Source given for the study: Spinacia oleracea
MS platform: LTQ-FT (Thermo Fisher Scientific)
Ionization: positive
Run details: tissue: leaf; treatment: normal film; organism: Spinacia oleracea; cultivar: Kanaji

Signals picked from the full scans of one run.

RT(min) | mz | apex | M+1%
33.50 | 425.238 | 6.9e3 | -
33.56 | 309.998 | 1.2e4 | -
33.63 | 666.371 | 2.3e4 | 29
33.63 | 394.873 | 8.7e3 | -
33.63 | 502.563 | 8.3e3 | -
33.63 | 1381.986 | 8.1e3 | -
33.63 | 1105.603 | 7.9e3 | -
33.63 | 921.344 | 7.3e3 | -
33.63 | 425.242 | 6.9e3 | -
33.66 | 691.017 | 1.5e4 | -
33.66 | 651.136 | 1.4e4 | -
33.66 | 614.237 | 1.3e4 | -
33.66 | 552.815 | 1.3e4 | -
33.66 | 541.274 | 7.8e3 | -
33.70 | 394.877 | 7.7e3 | -
33.73 | 308.001 | 1.2e4 | -
33.73 | 425.265 | 6.9e3 | -
33.76 | 236.184 | 2.0e4 | -
33.76 | 789.750 | 9.2e3 | -
33.79 | 691.033 | 1.2e4 | -
33.83 | 614.211 | 9.0e3 | -
33.86 | 502.569 | 6.9e3 | -
33.89 | 541.282 | 2.2e4 | -
33.89 | 614.216 | 9.4e3 | -
33.89 | 610.213 | 7.6e3 | -
33.99 | 350.117 | 2.0e4 | -
33.99 | 236.184 | 1.7e4 | -
33.99 | 789.732 | 1.0e4 | -
33.99 | 921.346 | 8.0e3 | -
34.02 | 552.820 | 1.1e4 | -
34.02 | 502.562 | 8.1e3 | -
34.05 | 552.806 | 7.3e3 | -
34.09 | 345.061 | 1.1e4 | -
34.09 | 691.041 | 9.3e3 | -
34.15 | 236.184 | 1.7e4 | 8
34.15 | 381.036 | 9.9e3 | -
34.15 | 812.420 | 9.1e3 | -
34.15 | 394.868 | 8.2e3 | -
34.15 | 425.241 | 6.9e3 | -
34.18 | 1105.605 | 7.9e3 | -
34.22 | 394.882 | 8.8e3 | -
34.22 | 795.418 | 8.4e3 | -
34.22 | 425.258 | 8.0e3 | -
34.25 | 913.482 | 2.3e4 | 50
34.25 | 930.508 | 7.5e3 | -
34.28 | 614.256 | 1.2e4 | -
34.32 | 236.184 | 1.4e4 | -
34.32 | 308.001 | 1.3e4 | -
34.32 | 552.832 | 9.5e3 | -
34.35 | 1276.674 | 1.8e4 | 178
34.35 | 448.247 | 1.3e4 | -
34.35 | 552.839 | 1.2e4 | -
34.38 | 1276.926 | 2.4e4 | 110
34.38 | 425.245 | 8.6e3 | -
34.45 | 614.238 | 1.3e4 | -
34.45 | 551.854 | 1.0e4 | -
34.45 | 541.276 | 8.2e3 | -
34.45 | 1381.985 | 7.5e3 | -
34.45 | 470.358 | 7.4e3 | -
34.48 | 394.860 | 9.0e3 | -
34.48 | 502.544 | 8.9e3 | -
34.51 | 350.117 | 2.1e4 | -
34.51 | 236.184 | 1.9e4 | -
34.51 | 614.245 | 8.5e3 | -
34.51 | 552.824 | 6.9e3 | -
34.55 | 789.716 | 1.1e4 | -
34.58 | 309.998 | 1.2e4 | -
34.61 | 690.988 | 1.4e4 | -
34.61 | 308.001 | 1.1e4 | -
34.61 | 552.793 | 1.1e4 | -
34.61 | 394.855 | 8.5e3 | -
34.64 | 614.226 | 1.4e4 | -
34.64 | 552.806 | 1.3e4 | -
34.64 | 856.455 | 1.1e4 | 40
34.68 | 839.430 | 2.6e4 | 37
34.68 | 691.006 | 1.4e4 | -
34.68 | 394.862 | 9.1e3 | -
34.68 | 502.549 | 8.5e3 | -
34.68 | 425.237 | 8.2e3 | -
34.68 | 1105.582 | 8.0e3 | -
34.68 | 460.672 | 7.7e3 | -
34.71 | 711.157 | 1.1e4 | -
34.71 | 552.779 | 1.0e4 | -
34.71 | 502.529 | 8.6e3 | -
34.71 | 425.216 | 7.1e3 | -
34.71 | 460.653 | 6.9e3 | -
34.77 | 541.616 | 9.1e3 | -
34.77 | 818.414 | 7.3e3 | -
34.81 | 236.184 | 1.9e4 | -
34.87 | 690.996 | 1.6e4 | -
34.87 | 552.799 | 1.1e4 | -
34.90 | 309.998 | 1.1e4 | -
34.90 | 381.036 | 8.3e3 | -
34.90 | 789.724 | 8.2e3 | -
34.94 | 1237.692 | 1.0e4 | 270
34.97 | 681.146 | 1.0e4 | 31
34.97 | 308.001 | 1.0e4 | -
34.97 | 460.668 | 8.2e3 | -
34.97 | 1105.567 | 7.9e3 | -
34.97 | 921.316 | 7.7e3 | -
